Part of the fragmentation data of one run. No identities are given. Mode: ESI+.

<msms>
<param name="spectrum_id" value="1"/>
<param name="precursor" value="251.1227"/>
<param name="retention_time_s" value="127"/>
<mzs>251.125 145.002 215.056 222.043 194.202 209.945 106.075 249.056 150.933 226.146 191.067 172.062 213.129 205.912</mzs>
<intensities>1.000 0.483 0.433 0.417 0.408 0.383 0.367 0.358 0.342 0.333 0.283 0.275 0.075 0.042</intensities>
</msms>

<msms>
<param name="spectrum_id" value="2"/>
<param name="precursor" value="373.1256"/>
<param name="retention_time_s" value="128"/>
<mzs>373.126 327.133 130.050 201.045 212.084 223.090 227.062 326.054 257.091 133.086 225.111 357.220 201.095 203.010 328.124 173.081 219.064 294.857 357.194 296.369 356.972 360.071</mzs>
<intensities>1.000 0.354 0.333 0.320 0.320 0.299 0.299 0.299 0.279 0.252 0.252 0.252 0.245 0.238 0.224 0.197 0.184 0.177 0.129 0.122 0.068 0.034</intensities>
</msms>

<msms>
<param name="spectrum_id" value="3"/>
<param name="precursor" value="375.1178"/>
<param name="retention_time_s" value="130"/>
<mzs>373.127 300.736 232.055 355.193 268.266 208.046 95.065 318.225 296.221 182.089 304.075 314.187 185.085 267.263 299.081 312.127 120.082 330.894 340.043 270.111 375.122 277.918 310.950 358.210 357.212 314.815 327.018 227.104</mzs>
<intensities>1.000 0.445 0.438 0.423 0.380 0.350 0.336 0.328 0.321 0.314 0.314 0.314 0.307 0.307 0.307 0.292 0.285 0.285 0.285 0.270 0.263 0.248 0.241 0.241 0.234 0.226 0.226 0.153</intensities>
</msms>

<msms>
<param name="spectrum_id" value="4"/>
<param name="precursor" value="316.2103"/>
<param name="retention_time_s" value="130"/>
<mzs>316.207 263.091 209.072 194.056 227.047 149.063 265.098 127.043 178.027 107.051 281.103 164.046 159.116 168.075 219.011 102.091 137.022 233.078 279.247 253.099 174.017 197.081 212.078 233.026 110.038 223.097 182.051 239.129</mzs>
<intensities>1.000 0.310 0.290 0.286 0.278 0.212 0.212 0.208 0.208 0.204 0.204 0.200 0.196 0.196 0.196 0.192 0.192 0.184 0.180 0.177 0.173 0.173 0.173 0.173 0.169 0.169 0.165 0.165</intensities>
</msms>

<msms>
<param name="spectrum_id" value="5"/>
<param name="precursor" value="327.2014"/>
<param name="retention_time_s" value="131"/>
<mzs>215.074 285.277 209.083 325.088 315.083 120.080 249.257 275.132 286.284 310.326 259.054 322.134 175.912 242.182 266.100 309.191 312.232 201.991 325.166 279.164 293.177 296.194 302.935 311.213 295.195 303.007 180.040 249.182</mzs>
<intensities>1.000 0.725 0.593 0.593 0.571 0.517 0.505 0.505 0.483 0.483 0.461 0.450 0.439 0.439 0.439 0.439 0.439 0.406 0.363 0.341 0.341 0.286 0.286 0.286 0.264 0.264 0.253 0.165</intensities>
</msms>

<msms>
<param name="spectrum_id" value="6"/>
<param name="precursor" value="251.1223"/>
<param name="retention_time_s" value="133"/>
<mzs>216.061 109.876 239.921 211.988 170.075 133.086 151.114 234.015 242.059 175.113 169.111 221.110 233.078 217.066 192.105</mzs>
<intensities>1.000 0.815 0.815 0.800 0.769 0.723 0.677 0.677 0.661 0.600 0.569 0.523 0.308 0.277 0.123</intensities>
</msms>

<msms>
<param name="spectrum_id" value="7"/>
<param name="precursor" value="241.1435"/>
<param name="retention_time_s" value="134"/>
<mzs>197.131 209.078 103.075 97.099 152.964 239.037 209.149 133.095 239.131 137.832 207.203 117.001 223.201 241.140 99.042 159.096 147.118 163.113 126.989 191.105 239.095 221.086 108.870 160.956 179.067</mzs>
<intensities>1.000 0.931 0.750 0.722 0.694 0.653 0.625 0.597 0.597 0.583 0.583 0.556 0.542 0.528 0.514 0.514 0.500 0.500 0.486 0.486 0.472 0.444 0.333 0.333 0.236</intensities>
</msms>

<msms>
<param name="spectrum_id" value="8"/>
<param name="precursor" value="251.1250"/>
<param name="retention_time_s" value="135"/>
<mzs>251.126 197.122 210.074 134.107 141.084 128.991 229.069 121.043 197.161 192.981 220.072 232.069 217.080 249.110 170.980 192.133 240.053 183.175 182.990 185.973 191.097 148.044</mzs>
<intensities>1.000 0.129 0.126 0.122 0.110 0.103 0.103 0.098 0.098 0.093 0.093 0.089 0.086 0.086 0.084 0.084 0.075 0.072 0.065 0.049 0.047 0.026</intensities>
</msms>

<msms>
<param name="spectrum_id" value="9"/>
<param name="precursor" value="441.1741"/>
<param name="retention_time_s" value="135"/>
<mzs>441.170 406.212 321.074 439.187 266.058 251.181 312.158 120.086 426.160 311.182 438.141 131.046 264.101 318.978 241.140 347.125 185.928 381.285 223.106 183.227</mzs>
<intensities>1.000 0.307 0.286 0.271 0.266 0.260 0.255 0.250 0.250 0.224 0.224 0.193 0.182 0.182 0.156 0.125 0.104 0.073 0.057 0.031</intensities>
</msms>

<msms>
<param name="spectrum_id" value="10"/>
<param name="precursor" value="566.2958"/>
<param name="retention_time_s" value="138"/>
<mzs>566.291 385.162 175.124 309.075 517.148 296.067 413.269 403.227 387.160 352.907 467.690 564.646 194.926 564.207 401.166 564.124 283.151 403.281 308.785 96.976 251.127 240.121 518.131 456.245 307.109 321.139 361.036 362.198</mzs>
<intensities>1.000 0.495 0.351 0.292 0.287 0.271 0.271 0.261 0.255 0.250 0.250 0.250 0.245 0.245 0.239 0.234 0.229 0.229 0.223 0.218 0.218 0.213 0.213 0.207 0.202 0.202 0.197 0.197</intensities>
</msms>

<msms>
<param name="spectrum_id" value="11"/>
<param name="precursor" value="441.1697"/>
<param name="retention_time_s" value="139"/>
<mzs>441.171 180.078 425.245 171.099 175.132 307.119 163.148 414.152 425.311 184.001 236.141 216.105 265.033 118.082 137.020 396.298 187.075 283.111 328.087 346.666 364.056 435.172 439.258 284.110 421.208 439.216 101.969 225.060</mzs>
<intensities>1.000 0.275 0.265 0.260 0.260 0.255 0.250 0.240 0.235 0.225 0.225 0.215 0.215 0.210 0.210 0.210 0.195 0.195 0.185 0.180 0.180 0.175 0.175 0.170 0.165 0.165 0.160 0.160</intensities>
</msms>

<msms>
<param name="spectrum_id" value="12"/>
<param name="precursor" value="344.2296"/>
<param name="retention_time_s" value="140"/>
<mzs>327.200 215.108 328.203 300.122 342.134 260.973 110.026 177.113 189.078 227.173 256.913 230.077 329.224 201.121 221.134 225.093 193.091 187.108 132.099 228.131 283.175 123.040 185.086 211.074 115.093 157.149 116.032 214.109</mzs>
<intensities>1.000 0.672 0.456 0.392 0.392 0.384 0.376 0.376 0.376 0.376 0.376 0.368 0.360 0.352 0.344 0.344 0.336 0.328 0.320 0.320 0.320 0.312 0.312 0.312 0.304 0.304 0.296 0.272</intensities>
</msms>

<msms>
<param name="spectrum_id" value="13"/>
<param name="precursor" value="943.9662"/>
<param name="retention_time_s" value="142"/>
<mzs>725.000 900.578 411.108 574.135 785.865 499.156 516.823 507.984 576.230 668.247 870.231 776.305 898.531 809.216 834.489 520.171 261.057 455.123 502.161 501.158 667.162 710.806 713.318 486.538 503.143 796.035 554.999 389.078</mzs>
<intensities>1.000 0.985 0.873 0.810 0.762 0.746 0.730 0.715 0.699 0.699 0.699 0.667 0.667 0.651 0.651 0.603 0.571 0.571 0.571 0.556 0.556 0.556 0.556 0.540 0.540 0.524 0.492 0.476</intensities>
</msms>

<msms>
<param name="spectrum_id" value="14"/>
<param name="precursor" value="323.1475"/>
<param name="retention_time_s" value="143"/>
<mzs>323.151 131.005 287.151 321.128 232.064 266.922 305.178 265.245 269.134 264.059 115.037 129.099 239.096 192.078 227.005 281.172 239.133 243.113 285.273 189.902 294.078 263.090 213.041 292.109 265.124 321.242 267.267 110.070</mzs>
<intensities>1.000 0.372 0.343 0.343 0.328 0.321 0.314 0.307 0.307 0.292 0.285 0.277 0.277 0.270 0.270 0.270 0.255 0.255 0.255 0.248 0.241 0.234 0.212 0.212 0.204 0.204 0.168 0.117</intensities>
</msms>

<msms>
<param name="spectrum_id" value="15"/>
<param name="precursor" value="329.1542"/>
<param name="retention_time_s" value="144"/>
<mzs>329.152 227.996 96.030 165.096 283.152 255.158 239.037 271.110 309.142 150.974 327.181 171.113 229.010 283.024 267.137 268.117 327.065 289.079 218.046 199.153 309.118 239.169 95.082</mzs>
<intensities>1.000 0.559 0.538 0.516 0.505 0.495 0.484 0.473 0.462 0.441 0.441 0.398 0.398 0.387 0.376 0.376 0.376 0.365 0.355 0.323 0.290 0.226 0.140</intensities>
</msms>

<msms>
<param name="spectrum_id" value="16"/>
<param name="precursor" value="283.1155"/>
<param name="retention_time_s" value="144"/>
<mzs>281.136 283.111 205.126 207.107 277.139 163.115 165.060 167.073 241.115 163.077 194.868 281.212 187.083 113.067 164.983 219.032 126.091 217.060 159.131 111.110 241.035 171.113 191.174 178.136 238.014 265.125 202.110 207.078</mzs>
<intensities>1.000 0.681 0.287 0.273 0.269 0.264 0.245 0.245 0.241 0.236 0.231 0.231 0.227 0.222 0.222 0.222 0.218 0.218 0.213 0.204 0.199 0.194 0.194 0.190 0.190 0.190 0.185 0.185</intensities>
</msms>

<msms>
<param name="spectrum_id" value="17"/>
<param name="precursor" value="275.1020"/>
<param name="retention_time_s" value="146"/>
<mzs>202.087 258.078 203.087 129.071 229.103 160.094 167.081 184.078 141.087 139.043 146.027 159.091 131.067 157.087 128.065 214.217 231.059 119.067 171.113 194.061 153.053 155.066 183.081 110.095 130.066 156.079 231.106 117.055</mzs>
<intensities>1.000 0.293 0.212 0.198 0.181 0.162 0.162 0.145 0.141 0.129 0.124 0.124 0.121 0.119 0.117 0.117 0.117 0.109 0.107 0.107 0.105 0.105 0.105 0.102 0.100 0.100 0.100 0.098</intensities>
</msms>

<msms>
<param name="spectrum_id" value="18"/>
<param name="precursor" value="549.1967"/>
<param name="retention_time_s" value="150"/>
<mzs>549.195 265.101 519.014 116.077 131.051 277.103 155.043 241.131 507.836 509.488 536.289 374.223 517.746 249.122 265.137 329.054 503.151 543.266 189.050 460.650 387.148 124.994 261.147 281.129 262.148 337.197 120.082 189.012</mzs>
<intensities>1.000 0.427 0.427 0.412 0.375 0.368 0.360 0.331 0.323 0.323 0.323 0.309 0.309 0.302 0.302 0.302 0.302 0.302 0.287 0.287 0.272 0.265 0.265 0.265 0.257 0.257 0.250 0.243</intensities>
</msms>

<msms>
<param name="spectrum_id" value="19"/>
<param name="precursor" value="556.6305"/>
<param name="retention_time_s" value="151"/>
<mzs>499.222 337.673 367.180 283.155 195.057 413.253 281.129 357.156 408.224 481.743 504.259 513.981 416.967 334.153 411.261 511.898 377.142 167.068 211.091 369.220 535.257 550.320 350.146 553.214 253.127 302.907 389.038 432.196</mzs>
<intensities>1.000 0.955 0.848 0.833 0.818 0.818 0.788 0.788 0.788 0.758 0.727 0.727 0.712 0.697 0.697 0.697 0.667 0.652 0.652 0.636 0.636 0.636 0.621 0.621 0.606 0.606 0.606 0.606</intensities>
</msms>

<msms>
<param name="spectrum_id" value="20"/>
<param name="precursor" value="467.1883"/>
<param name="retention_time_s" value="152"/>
<mzs>467.188 424.191 183.108 207.062 181.051 464.370 105.038 248.915 194.976 422.214 281.139 111.083 216.120 428.081 464.773 465.103 130.087 447.244 330.062 357.002 399.661 464.254 355.128 251.115 455.047 201.810 459.489 313.309</mzs>
<intensities>1.000 0.087 0.079 0.069 0.067 0.067 0.066 0.066 0.063 0.062 0.060 0.059 0.059 0.059 0.059 0.050 0.049 0.049 0.048 0.048 0.048 0.048 0.046 0.045 0.043 0.042 0.042 0.038</intensities>
</msms>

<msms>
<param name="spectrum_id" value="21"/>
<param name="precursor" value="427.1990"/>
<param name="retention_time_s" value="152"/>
<mzs>265.143 421.000 251.086 165.899 425.280 385.048 273.096 383.070 355.105 184.074 235.127 122.903 189.130 338.167 384.208 175.076 337.084 389.069 276.947 206.033 297.154 425.105 231.059 267.156 252.270 111.868 413.358 194.028</mzs>
<intensities>1.000 0.578 0.448 0.440 0.440 0.422 0.405 0.388 0.379 0.371 0.371 0.362 0.362 0.362 0.362 0.354 0.345 0.345 0.336 0.319 0.310 0.310 0.302 0.302 0.293 0.284 0.276 0.259</intensities>
</msms>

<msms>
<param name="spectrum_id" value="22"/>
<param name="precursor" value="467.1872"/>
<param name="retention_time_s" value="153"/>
<mzs>467.190 255.123 439.968 452.287 453.164 167.874 167.081 324.185 443.238 267.143 177.142 357.201 259.089 229.151 349.116 456.262 283.091 453.067 309.125 316.088 317.065 456.360 234.121 235.014 293.863 449.102 308.153 315.119</mzs>
<intensities>1.000 0.100 0.098 0.095 0.093 0.087 0.084 0.084 0.084 0.075 0.071 0.071 0.069 0.067 0.067 0.067 0.066 0.066 0.064 0.064 0.064 0.064 0.062 0.062 0.062 0.062 0.058 0.058</intensities>
</msms>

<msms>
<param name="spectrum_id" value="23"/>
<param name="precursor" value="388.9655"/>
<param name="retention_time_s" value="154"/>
<mzs>387.096 343.199 369.101 384.451 123.044 384.717 107.086 214.100 105.071 237.093 350.072 235.036 359.114 195.124 114.096 164.914 326.198 225.147 149.027 207.100 270.043 280.129 387.185 311.101 133.098 213.146 280.189 299.212</mzs>
<intensities>1.000 0.584 0.584 0.522 0.487 0.487 0.451 0.451 0.442 0.442 0.442 0.434 0.434 0.416 0.398 0.398 0.398 0.381 0.372 0.372 0.372 0.372 0.372 0.363 0.354 0.354 0.354 0.354</intensities>
</msms>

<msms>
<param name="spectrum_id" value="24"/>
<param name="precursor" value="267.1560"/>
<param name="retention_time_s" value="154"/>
<mzs>267.155 265.106 89.073 150.068 130.075 123.121 176.930 189.124 209.092 232.095 165.096 213.123 144.988 220.123 187.977 220.067 212.098 226.256 85.026 209.118 231.110 207.100 265.141 175.003 187.859 111.116 149.095</mzs>
<intensities>1.000 0.446 0.323 0.302 0.261 0.251 0.251 0.226 0.226 0.210 0.205 0.205 0.200 0.195 0.190 0.179 0.174 0.174 0.169 0.169 0.164 0.154 0.138 0.133 0.128 0.092 0.062</intensities>
</msms>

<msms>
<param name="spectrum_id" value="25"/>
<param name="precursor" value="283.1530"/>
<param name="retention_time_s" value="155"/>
<mzs>283.150 281.135 266.162 245.152 263.245 143.070 182.051 209.127 210.121 241.078 263.106 113.069 166.087 247.138 221.036 243.137 265.137 264.124 213.134 268.267 233.245 145.048 105.065 232.914 266.097</mzs>
<intensities>1.000 0.462 0.223 0.195 0.195 0.192 0.188 0.171 0.171 0.168 0.168 0.161 0.158 0.158 0.154 0.140 0.127 0.116 0.113 0.110 0.099 0.092 0.068 0.068 0.034</intensities>
</msms>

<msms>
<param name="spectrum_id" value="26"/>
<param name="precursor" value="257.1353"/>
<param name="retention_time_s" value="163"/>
<mzs>257.135 145.127 229.157 214.053 223.130 240.998 111.045 198.109 221.190 113.025 240.152 108.058 165.165 144.100 165.088 173.170 230.889 211.105 255.123 155.971 223.100</mzs>
<intensities>1.000 0.251 0.165 0.154 0.129 0.127 0.124 0.119 0.119 0.116 0.114 0.111 0.109 0.104 0.101 0.101 0.089 0.086 0.086 0.081 0.071</intensities>
</msms>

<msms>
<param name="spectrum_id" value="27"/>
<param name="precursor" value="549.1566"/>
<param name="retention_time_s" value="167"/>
<mzs>549.157 412.752 445.268 296.122 547.136 362.425 268.068 250.910 501.069 222.079 265.150 504.438 311.087 439.108 369.130 436.057 547.192 173.057 291.133 306.889 546.190 362.922 423.212 519.504 447.198 499.293 515.231 528.012</mzs>
<intensities>1.000 0.392 0.333 0.294 0.294 0.288 0.274 0.268 0.268 0.261 0.261 0.261 0.255 0.255 0.248 0.248 0.248 0.242 0.242 0.242 0.242 0.235 0.222 0.222 0.203 0.203 0.203 0.203</intensities>
</msms>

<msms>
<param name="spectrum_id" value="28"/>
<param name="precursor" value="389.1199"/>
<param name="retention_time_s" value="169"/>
<mzs>389.124 297.068 255.082 134.117 239.086 329.134 354.937 139.075 94.070 107.049 149.024 255.257 371.115 251.124 335.275 167.063 241.091 165.052 227.161 353.102 138.059 263.115 337.194 369.350 151.075 167.029 329.199 387.258</mzs>
<intensities>1.000 0.562 0.509 0.464 0.464 0.464 0.464 0.438 0.428 0.428 0.428 0.420 0.420 0.384 0.375 0.366 0.366 0.357 0.357 0.357 0.348 0.339 0.339 0.339 0.330 0.322 0.322 0.322</intensities>
</msms>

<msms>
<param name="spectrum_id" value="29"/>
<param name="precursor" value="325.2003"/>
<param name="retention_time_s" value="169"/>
<mzs>325.201 267.156 129.074 249.044 291.103 232.049 267.120 267.270 305.144 323.152 131.090 249.116 232.077 265.137 285.272 103.051 208.086 153.129 201.129 149.097 239.903 266.256 230.896 309.114 207.017 245.137 287.876 172.119</mzs>
<intensities>1.000 0.694 0.522 0.514 0.487 0.459 0.459 0.459 0.459 0.423 0.414 0.406 0.396 0.396 0.396 0.387 0.387 0.369 0.360 0.351 0.351 0.351 0.324 0.324 0.315 0.315 0.288 0.279</intensities>
</msms>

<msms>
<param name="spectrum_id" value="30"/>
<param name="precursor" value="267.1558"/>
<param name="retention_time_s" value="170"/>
<mzs>267.158 265.106 265.139 86.873 256.253 260.726 221.111 187.121 219.064 155.046 177.001 221.063 221.036 205.074 147.044 239.086 163.876 175.061 216.140 223.124 203.135 251.159 206.087 209.072 249.114 174.138 195.121 205.123</mzs>
<intensities>1.000 0.194 0.124 0.074 0.069 0.069 0.067 0.065 0.065 0.064 0.062 0.062 0.059 0.058 0.057 0.054 0.052 0.051 0.051 0.051 0.048 0.045 0.044 0.044 0.044 0.043 0.043 0.043</intensities>
</msms>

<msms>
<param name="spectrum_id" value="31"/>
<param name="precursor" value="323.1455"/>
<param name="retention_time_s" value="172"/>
<mzs>323.149 201.014 321.134 265.143 199.063 265.108 259.138 280.249 282.091 305.090 297.147 271.113 301.199 130.066 139.019 227.092 283.018 97.899 194.990 261.118 277.822 305.140 103.059 287.087 136.081 245.040 97.031 155.078</mzs>
<intensities>1.000 0.397 0.391 0.365 0.346 0.340 0.327 0.314 0.308 0.301 0.295 0.289 0.289 0.269 0.269 0.250 0.250 0.244 0.244 0.244 0.237 0.237 0.231 0.224 0.218 0.218 0.205 0.205</intensities>
</msms>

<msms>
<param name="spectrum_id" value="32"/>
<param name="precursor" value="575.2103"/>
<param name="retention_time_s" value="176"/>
<mzs>575.205 181.047 273.037 488.150 228.805 435.147 572.243 452.156 287.012 132.121 201.900 217.160 356.145 317.122 401.130 420.224 519.159 533.146 133.949 375.170 527.111 374.712 497.148 151.043 151.065 564.287 157.067 260.096</mzs>
<intensities>1.000 0.315 0.305 0.300 0.294 0.283 0.278 0.273 0.262 0.257 0.257 0.241 0.241 0.225 0.225 0.225 0.219 0.219 0.208 0.208 0.208 0.203 0.203 0.198 0.198 0.198 0.193 0.193</intensities>
</msms>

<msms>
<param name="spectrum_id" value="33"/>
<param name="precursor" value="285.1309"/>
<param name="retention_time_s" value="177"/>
<mzs>123.121 181.065 223.142 107.020 253.086 121.067 171.110 121.031 165.068 143.084 189.091 208.020 219.070 163.077 119.048 185.112 231.138 227.122 255.082 187.110 211.103 251.061 283.145 225.114 283.232 238.219</mzs>
<intensities>1.000 1.000 0.947 0.912 0.895 0.825 0.790 0.772 0.737 0.719 0.702 0.702 0.702 0.684 0.631 0.631 0.614 0.579 0.579 0.561 0.561 0.544 0.421 0.333 0.281 0.105</intensities>
</msms>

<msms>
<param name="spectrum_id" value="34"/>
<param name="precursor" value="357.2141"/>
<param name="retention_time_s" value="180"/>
<mzs>357.214 143.093 250.155 216.123 123.117 159.065 202.110 239.034 286.123 216.035 337.205 349.190 149.095 247.088 249.185 284.020 139.031 149.058 242.053 249.116 263.167 355.213 217.136 225.057 305.145 94.047 182.127 115.039</mzs>
<intensities>1.000 0.173 0.152 0.144 0.141 0.119 0.108 0.081 0.080 0.066 0.064 0.063 0.062 0.062 0.062 0.061 0.060 0.060 0.060 0.058 0.056 0.056 0.055 0.055 0.055 0.054 0.054 0.052</intensities>
</msms>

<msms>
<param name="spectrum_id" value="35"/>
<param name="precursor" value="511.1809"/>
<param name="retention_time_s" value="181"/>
<mzs>267.157 268.159 181.048 343.099 249.144 243.023 429.990 97.066 105.901 283.083 110.041 276.921 158.169 127.043 137.067 175.045 196.073 270.118 301.109 163.072 183.100 154.064 184.074 452.139 142.820 182.054 362.206 241.063</mzs>
<intensities>1.000 0.393 0.314 0.165 0.119 0.075 0.073 0.069 0.068 0.066 0.064 0.064 0.063 0.061 0.061 0.060 0.060 0.060 0.060 0.059 0.059 0.058 0.058 0.058 0.055 0.055 0.054 0.053</intensities>
</msms>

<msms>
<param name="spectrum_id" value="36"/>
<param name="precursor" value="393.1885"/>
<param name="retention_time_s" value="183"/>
<mzs>393.187 391.201 219.067 321.118 170.060 357.209 298.944 389.879 181.078 137.062 150.025 209.058 264.133 319.768 273.185 391.114 147.037 165.126 324.142 221.060 237.115 254.066 247.091 301.088 327.108 354.184 378.234 329.705</mzs>
<intensities>1.000 0.141 0.098 0.093 0.089 0.089 0.088 0.088 0.084 0.083 0.083 0.083 0.083 0.083 0.079 0.079 0.076 0.076 0.076 0.072 0.072 0.072 0.069 0.069 0.069 0.069 0.069 0.067</intensities>
</msms>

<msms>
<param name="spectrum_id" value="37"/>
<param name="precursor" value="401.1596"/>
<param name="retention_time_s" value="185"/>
<mzs>401.158 217.085 383.149 371.147 352.129 271.096 351.122 156.056 260.992 219.113 208.029 330.112 167.094 202.076 278.066 355.976 384.152 190.078 315.089 97.992 221.057 257.047 260.093 279.102 141.070 254.070 342.094 181.082</mzs>
<intensities>1.000 0.805 0.747 0.617 0.559 0.526 0.487 0.442 0.409 0.403 0.396 0.390 0.377 0.377 0.377 0.377 0.377 0.364 0.364 0.357 0.351 0.351 0.351 0.351 0.344 0.344 0.344 0.338</intensities>
</msms>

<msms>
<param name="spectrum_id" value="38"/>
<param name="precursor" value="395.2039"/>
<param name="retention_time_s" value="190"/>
<mzs>395.204 393.219 334.095 219.123 333.815 337.125 109.103 393.192 213.036 226.065 308.121 301.133 245.065 147.045 167.034 270.700 393.151 194.940 306.144 211.106 199.074 223.133 341.189 161.059 261.108 337.092 195.102 183.071</mzs>
<intensities>1.000 0.145 0.097 0.094 0.092 0.088 0.081 0.081 0.080 0.078 0.078 0.075 0.073 0.072 0.072 0.072 0.072 0.070 0.068 0.067 0.065 0.064 0.064 0.062 0.062 0.062 0.061 0.057</intensities>
</msms>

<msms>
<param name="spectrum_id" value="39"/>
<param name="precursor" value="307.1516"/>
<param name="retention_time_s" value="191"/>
<mzs>307.152 305.139 290.146 248.075 177.044 286.120 192.821 119.085 225.046 259.093 194.016 290.112 229.145 191.018 291.161 165.096 180.009 107.084 261.095 256.132 264.120 289.113 211.077 152.042 159.008 263.164 275.829 295.120</mzs>
<intensities>1.000 0.119 0.108 0.083 0.081 0.074 0.072 0.068 0.068 0.068 0.065 0.065 0.064 0.061 0.060 0.057 0.057 0.056 0.055 0.052 0.052 0.052 0.051 0.050 0.048 0.048 0.048 0.048</intensities>
</msms>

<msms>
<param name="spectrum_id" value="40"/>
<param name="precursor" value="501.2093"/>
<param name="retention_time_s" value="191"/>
<mzs>501.209 498.214 290.085 412.126 414.671 456.691 397.123 410.689 263.106 469.147 97.066 373.181 201.121 301.161 331.152 188.121 210.955 447.413 211.094 167.104 297.123 498.804 499.188 445.243 160.994 216.082 314.071 412.307</mzs>
<intensities>1.000 0.248 0.245 0.234 0.209 0.201 0.198 0.194 0.191 0.191 0.187 0.187 0.180 0.173 0.166 0.162 0.162 0.162 0.155 0.147 0.147 0.147 0.147 0.144 0.137 0.137 0.137 0.137</intensities>
</msms>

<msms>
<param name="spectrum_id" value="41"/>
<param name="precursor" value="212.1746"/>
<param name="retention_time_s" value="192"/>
<mzs>135.117 155.036 163.054 193.136 151.079 141.082 189.991 210.086 126.984 175.100 206.036 168.106 151.155 143.952 207.923 195.124 135.137 149.078</mzs>
<intensities>1.000 0.573 0.531 0.500 0.489 0.469 0.469 0.437 0.427 0.427 0.396 0.385 0.323 0.292 0.281 0.240 0.156 0.146</intensities>
</msms>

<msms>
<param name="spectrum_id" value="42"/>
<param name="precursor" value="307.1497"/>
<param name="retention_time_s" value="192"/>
<mzs>307.151 305.134 209.112 206.776 229.154 181.073 249.150 289.132 269.053 127.070 135.112 172.061 216.137 115.059 137.027 155.110 205.034 216.032 212.975 248.780 267.202 176.065 225.781 227.131 250.091 279.107 291.137 299.147</mzs>
<intensities>1.000 0.098 0.081 0.069 0.067 0.066 0.066 0.066 0.064 0.063 0.063 0.062 0.062 0.060 0.058 0.058 0.058 0.058 0.055 0.054 0.054 0.051 0.051 0.051 0.051 0.051 0.051 0.051</intensities>
</msms>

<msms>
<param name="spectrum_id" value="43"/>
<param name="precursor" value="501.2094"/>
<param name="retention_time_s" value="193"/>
<mzs>501.209 499.154 205.779 313.165 498.800 226.038 211.169 341.143 499.289 220.073 249.100 329.141 115.089 260.013 221.092 380.121 433.132 450.246 201.081 289.147 405.306 176.026 197.061 447.160 472.052 235.112 303.098 480.019</mzs>
<intensities>1.000 0.368 0.335 0.319 0.313 0.308 0.286 0.280 0.264 0.258 0.253 0.253 0.247 0.242 0.236 0.236 0.236 0.236 0.231 0.231 0.220 0.209 0.209 0.209 0.209 0.203 0.198 0.187</intensities>
</msms>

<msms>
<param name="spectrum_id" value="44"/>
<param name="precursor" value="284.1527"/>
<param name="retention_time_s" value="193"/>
<mzs>130.916 248.100 98.993 191.191 269.138 209.089 282.151 240.165 183.111 222.031 282.268 238.057 265.256 282.208 284.156 164.105 227.110 184.111 201.180 247.245 247.129 215.153 182.086 209.111 241.134 265.111 242.115 207.060</mzs>
<intensities>1.000 0.983 0.898 0.898 0.898 0.881 0.881 0.813 0.746 0.746 0.746 0.729 0.729 0.729 0.729 0.695 0.695 0.678 0.678 0.678 0.627 0.576 0.508 0.508 0.491 0.475 0.203 0.153</intensities>
</msms>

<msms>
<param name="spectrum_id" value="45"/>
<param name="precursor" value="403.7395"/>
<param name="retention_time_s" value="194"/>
<mzs>395.224 384.233 343.103 362.089 265.156 347.051 121.105 368.211 166.089 133.085 192.884 305.044 234.161 177.115 329.112 347.144 347.222 283.081 371.245 157.062 177.054 366.239 371.203 323.186 372.147 187.009 362.653 135.105</mzs>
<intensities>1.000 0.660 0.592 0.573 0.553 0.553 0.543 0.495 0.485 0.476 0.476 0.466 0.447 0.437 0.427 0.427 0.427 0.417 0.408 0.398 0.398 0.388 0.388 0.359 0.359 0.350 0.340 0.330</intensities>
</msms>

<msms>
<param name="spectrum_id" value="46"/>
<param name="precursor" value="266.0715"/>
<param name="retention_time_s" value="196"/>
<mzs>113.099 249.079 252.950 168.184 249.117 178.086 224.813 239.151 207.137 221.013 227.062 235.100 246.947 209.026 251.159 225.028 248.134 264.194 139.111 231.141 223.130 156.096 246.160 206.087 249.148 257.886 189.089 137.172</mzs>
<intensities>1.000 1.000 1.000 0.914 0.879 0.844 0.844 0.758 0.741 0.741 0.741 0.741 0.741 0.690 0.690 0.672 0.638 0.638 0.586 0.586 0.552 0.534 0.534 0.517 0.448 0.431 0.396 0.259</intensities>
</msms>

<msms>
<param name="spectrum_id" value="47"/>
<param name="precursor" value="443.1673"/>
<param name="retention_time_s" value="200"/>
<mzs>233.076 443.165 234.080 177.118 441.235 289.147 441.310 325.153 243.082 226.089 265.117 441.409 232.999 283.118 334.070 387.066 441.145 192.114 277.077 377.186 385.350 399.208 231.107 299.192 307.078 396.132 135.008 303.129</mzs>
<intensities>1.000 0.922 0.484 0.394 0.394 0.355 0.355 0.342 0.329 0.310 0.310 0.310 0.303 0.303 0.303 0.303 0.303 0.297 0.290 0.290 0.284 0.284 0.271 0.271 0.271 0.271 0.264 0.264</intensities>
</msms>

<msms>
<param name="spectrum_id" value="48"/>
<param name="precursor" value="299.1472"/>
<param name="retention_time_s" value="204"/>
<mzs>99.046 205.121 265.082 297.158 261.079 209.072 211.068 223.145 225.096 109.101 185.020 297.209 244.175 257.021 265.156 129.090 181.970 254.272 121.065 159.134 245.124 283.148 161.093 224.977 240.242 197.114 213.088 257.251</mzs>
<intensities>1.000 0.642 0.621 0.611 0.600 0.590 0.526 0.484 0.484 0.474 0.474 0.453 0.442 0.442 0.410 0.400 0.400 0.400 0.389 0.389 0.389 0.389 0.358 0.347 0.347 0.337 0.326 0.316</intensities>
</msms>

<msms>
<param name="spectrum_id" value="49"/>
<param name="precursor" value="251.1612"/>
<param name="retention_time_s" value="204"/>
<mzs>251.161 249.145 211.085 241.140 219.955 199.146 128.061 106.067 233.160 133.102 134.101 235.167 121.063 232.073 248.071 235.765 245.957 236.282</mzs>
<intensities>1.000 0.536 0.320 0.270 0.230 0.212 0.207 0.203 0.198 0.185 0.171 0.171 0.162 0.153 0.149 0.135 0.126 0.081</intensities>
</msms>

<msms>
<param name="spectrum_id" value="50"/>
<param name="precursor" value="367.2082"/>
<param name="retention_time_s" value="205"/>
<mzs>367.210 251.123 365.190 365.135 252.129 349.207 133.089 124.055 293.130 309.172 151.043 310.167 291.154 306.701 303.080 307.115 205.083 209.112 352.276 209.055 135.049 341.141 269.137 276.083 319.102 121.063 307.154 205.137</mzs>
<intensities>1.000 0.258 0.249 0.150 0.127 0.086 0.084 0.080 0.073 0.073 0.071 0.070 0.067 0.064 0.062 0.062 0.060 0.060 0.060 0.059 0.057 0.057 0.056 0.056 0.056 0.055 0.055 0.051</intensities>
</msms>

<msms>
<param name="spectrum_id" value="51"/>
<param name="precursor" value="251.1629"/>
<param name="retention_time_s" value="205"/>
<mzs>251.163 249.148 189.828 147.111 207.071 179.033 242.105 102.052 159.053 155.105 212.101 211.088 249.210 199.150 146.102 189.143 248.811 249.107 228.988</mzs>
<intensities>1.000 0.435 0.298 0.272 0.267 0.251 0.246 0.241 0.236 0.230 0.215 0.209 0.204 0.199 0.194 0.173 0.162 0.126 0.073</intensities>
</msms>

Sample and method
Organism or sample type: Homo sapiens
MS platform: maXis
Preparation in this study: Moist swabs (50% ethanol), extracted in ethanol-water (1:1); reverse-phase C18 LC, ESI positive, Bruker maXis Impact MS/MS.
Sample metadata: extract: ethanol-water (1:1); method: electrospray ionization (positive), C18 reverse phase, maXis Impact; clinical group: healthy; material: skin swab
Project: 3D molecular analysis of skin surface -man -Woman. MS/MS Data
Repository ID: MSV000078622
